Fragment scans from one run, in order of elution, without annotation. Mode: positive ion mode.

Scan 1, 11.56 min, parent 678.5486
          mz norm. int. %
=========================
    136.0471            2
    279.1047            6
    331.2484            2
    358.2982           15
    359.2990            4
    360.3107            3
    422.2993           42
    423.3031           11
    424.3036            2
    614.5488           29
    615.5496           16
    616.5481            2
    676.5432            2
    678.5478          100

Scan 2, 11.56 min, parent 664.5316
          mz norm. int. %
=========================
    136.0466            6
    226.9302            3
    344.2810           12
    345.2834            3
    346.3016            4
    408.2825           28
    409.2892            8
    410.2828            3
    600.5316           31
    601.5356           17
    602.5406            3
    661.5434            3
    662.5098            2
    664.5300          100

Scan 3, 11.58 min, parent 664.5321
          mz norm. int. %
=========================
     90.9441            3
    136.0473            4
    226.9323            3
    344.2846           12
    345.2807            5
    346.2987            3
    408.2824           29
    409.2849            9
    600.5303           41
    601.5383           18
    602.5385            3
    661.5453            3
    662.5236            6
    664.5326          100

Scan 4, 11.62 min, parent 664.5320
          mz norm. int. %
=========================
    149.1061            3
    226.9316            4
    344.2827           14
    345.2779            4
    369.3432            3
    406.2639            3
    408.2821           28
    409.2860            9
    600.5293           25
    601.5321           11
    646.5243            5
    661.5359           13
    662.5153            5
    664.5320          100

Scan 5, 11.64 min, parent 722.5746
          mz norm. int. %
=========================
    374.2954           13
    376.3112            2
    438.2946           32
    439.2964            8
    440.2973            4
    591.4764            2
    658.5732           25
    659.5743           10
    660.5854            2
    685.4398            4
    719.5359            3
    719.5725            4
    720.5426            2
    722.5763          100

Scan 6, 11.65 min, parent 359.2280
          mz norm. int. %
=========================
    158.9396            8
    209.1158            4
    300.3072            5
    339.1785            5
    357.1574            9
    357.1909           29
    359.2263          100

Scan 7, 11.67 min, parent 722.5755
          mz norm. int. %
=========================
    374.2942           15
    375.2967            4
    376.3050            3
    438.2946           26
    439.2999           11
    440.2947            3
    590.5410            2
    658.5760           25
    659.5809           11
    660.5813            3
    685.4371            5
    719.5463            3
    720.5442            3
    722.5751          100

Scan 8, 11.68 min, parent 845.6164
          mz norm. int. %
=========================
    217.0677            3
    235.0819            3
    279.0712            6
    297.0844            5
    298.0848            2
    618.4141            3
    673.4709            3
    733.4864            5
    734.5054            3
    785.5903            6
    786.5980            5
    842.6533           13
    843.6541            8
    845.6185          100

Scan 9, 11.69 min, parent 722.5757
          mz norm. int. %
=========================
    307.2474            2
    374.2931           14
    375.2954            3
    376.3093            2
    438.2961           31
    439.3015            9
    440.2924            2
    590.5512            1
    658.5753           21
    659.5783           11
    660.5811            1
    685.4375            6
    719.5307            2
    722.5742          100

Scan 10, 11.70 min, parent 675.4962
          mz norm. int. %
=========================
    109.0714            2
    161.1073            2
    293.1220          100
    294.1257           13
    383.3566            5
    614.5453            2
    673.5027            3
    675.4970           70

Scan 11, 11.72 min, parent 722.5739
          mz norm. int. %
=========================
    124.0070            2
    175.1242            2
    374.2947           13
    375.2934            3
    438.2954           25
    439.2959           12
    587.5402            2
    658.5765           29
    659.5825            7
    685.4305            4
    686.4539            2
    719.5667            2
    720.5763            2
    722.5739          100

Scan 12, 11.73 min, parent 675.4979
          mz norm. int. %
=========================
    147.0872            7
    186.1266            5
    226.1627            5
    293.1226          100
    293.1969            6
    294.1247           23
    331.2556            5
    355.1814            6
    383.3583           18
    384.3626            5
    422.2993            8
    614.5455            7
    673.5062            6
    675.4974           79

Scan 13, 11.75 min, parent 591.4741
          mz norm. int. %
=========================
     95.0149            6
    147.0894            2
    149.0700            3
    307.1886           18
    308.1926            5
    310.3021            2
    320.2298            8
    325.1975            2
    335.2401            2
    363.2722            2
    588.5533            8
    589.4097            4
    589.5514            3
    591.4756          100

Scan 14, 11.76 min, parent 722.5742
          mz norm. int. %
=========================
    374.2971           12
    375.3013            4
    438.2970           25
    439.2973            8
    440.2949            4
    591.4952            6
    658.5752           30
    659.5789           13
    685.4399           20
    686.4305            6
    719.5080            5
    719.5981            6
    720.5639            4
    722.5724          100

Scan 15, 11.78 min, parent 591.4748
          mz norm. int. %
=========================
     93.0353            2
     95.0143            4
    135.0879            1
    161.0713            2
    185.1110            1
    285.2070            2
    307.1917           18
    308.1951            4
    320.2271            4
    335.2470            2
    336.2453            1
    588.5524            6
    589.4150            1
    591.4740          100

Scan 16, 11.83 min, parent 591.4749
          mz norm. int. %
=========================
    107.0517            1
    131.0551            1
    149.0691            1
    158.9360            2
    307.1908            4
    310.2898            1
    320.2270            2
    335.2471            5
    336.2424            1
    356.3796            1
    542.5380            1
    588.5500            4
    589.5620            2
    591.4741          100

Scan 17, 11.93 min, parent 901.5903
          mz norm. int. %
=========================
    531.2392           13
    559.2367           10
    563.2653           16
    564.2682            8
    591.2596          100
    592.2622           33
    593.2661            7
    622.2797           12
    623.2842           51
    624.2891           16
    625.2953            5
    869.5681           13
    870.5662           11
    901.5887           41

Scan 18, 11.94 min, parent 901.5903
          mz norm. int. %
=========================
    531.2370           12
    559.2300           11
    560.2360            4
    563.2664           14
    564.2686            7
    591.2585          100
    592.2599           36
    622.2801           17
    623.2866           56
    624.2877           19
    625.2903            5
    869.5659           18
    870.5682           10
    901.5877           44

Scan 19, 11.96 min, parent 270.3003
          mz norm. int. %
=========================
     69.0300            4
     83.0504            3
     97.0649            4
    149.0431            3
    184.1861            7
    186.1991           52
    187.1996            4
    204.0440            6
    226.2348           23
    230.1242            4
    254.2309            8
    268.2411            4
    270.3001          100

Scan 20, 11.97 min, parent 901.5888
          mz norm. int. %
=========================
    531.2372           14
    532.2347            5
    559.2335           14
    563.2637           17
    564.2658            8
    591.2598          100
    592.2622           43
    593.2656            9
    622.2806           18
    623.2853           56
    624.2931           21
    869.5630           24
    870.5671           11
    901.5892           48

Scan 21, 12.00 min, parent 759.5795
          mz norm. int. %
=========================
     95.0513            2
     97.0650            2
    147.0889            2
    255.1969            1
    331.1764            1
    349.1866            4
    350.1932            2
    535.3201            3
    647.4507           12
    648.4526            7
    649.4573            1
    756.6062            1
    757.5833            7
    759.5783          100

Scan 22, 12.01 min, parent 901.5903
          mz norm. int. %
=========================
    531.2330            6
    559.2323           12
    560.2338            5
    563.2677           21
    591.2609          100
    592.2643           44
    593.2761            6
    622.2791            9
    623.2877           59
    624.2873           17
    625.2936            5
    869.5678           14
    870.5621            7
    901.5880           36

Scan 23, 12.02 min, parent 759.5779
          mz norm. int. %
=========================
    109.0689            3
    163.1246            2
    179.1188            2
    226.9321            2
    255.1953            2
    349.1870           13
    350.1906            2
    535.3250            3
    647.4525           13
    648.4565            4
    649.4569            2
    756.5873            2
    757.5779           19
    759.5785          100

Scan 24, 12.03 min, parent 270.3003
          mz norm. int. %
=========================
     90.9426            2
     93.0371            2
    102.0959            3
    123.0903            3
    186.1999           23
    187.2039            8
    226.2351           17
    227.2400            4
    270.3011          100

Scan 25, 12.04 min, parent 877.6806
          mz norm. int. %
=========================
     99.0842            1
    149.1103            1
    158.9387            1
    207.9767            1
    224.1812            2
    309.2727            2
    310.2768            1
    708.6002            1
    741.5826            1
    811.4822            3
    813.6376            1
    874.5975            2
    875.6549            2
    877.6800          100

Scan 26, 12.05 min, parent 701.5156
          mz norm. int. %
=========================
    293.1224          100
    294.1254           18
    317.1591            7
    359.2837            3
    409.3735            3
    699.5359            8
    701.5141           88

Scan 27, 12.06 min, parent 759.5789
          mz norm. int. %
=========================
    121.0717            2
    149.1049            2
    161.1118            2
    331.1806            2
    349.1886           17
    350.1908            4
    383.3591            2
    409.3745            2
    535.3295            4
    647.4517           12
    648.4682            3
    756.5922            3
    757.5797           26
    759.5781          100

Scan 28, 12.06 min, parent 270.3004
          mz norm. int. %
=========================
     69.0317            2
     83.0507            3
    114.0969            5
    184.1860            3
    186.1988           34
    187.2081            3
    226.2366           15
    227.2394            5
    254.1143            3
    268.2464            5
    270.3002          100

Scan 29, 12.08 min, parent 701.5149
          mz norm. int. %
=========================
     97.0670            4
    135.0895            3
    147.0900            3
    175.1233            3
    226.9342            5
    293.1225          100
    294.1263           18
    295.1261            3
    317.1606           13
    318.1674            3
    359.2853            6
    409.3774            3
    699.5358           17
    701.5147           86

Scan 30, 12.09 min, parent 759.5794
          mz norm. int. %
=========================
     97.0683            4
    121.0717            2
    226.9340            3
    349.1882           23
    350.1948            3
    383.3563            3
    409.3703            3
    535.3251            3
    536.3260            2
    647.4507           13
    648.4566            8
    756.5928            5
    757.5812           37
    759.5767          100

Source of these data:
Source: Sarcophyton glaucum
Instrument: maXis
Run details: material: soft coral tissue, dried; extract: dichloromethane-methanol (1:1); method: C18 reverse phase, ESI positive, maXis; latitude and longitude as deposited: 7.83 N, 134.52 E; genotype: clade F
Title: Sarcophyton coral samples from Palau
Keywords: coral
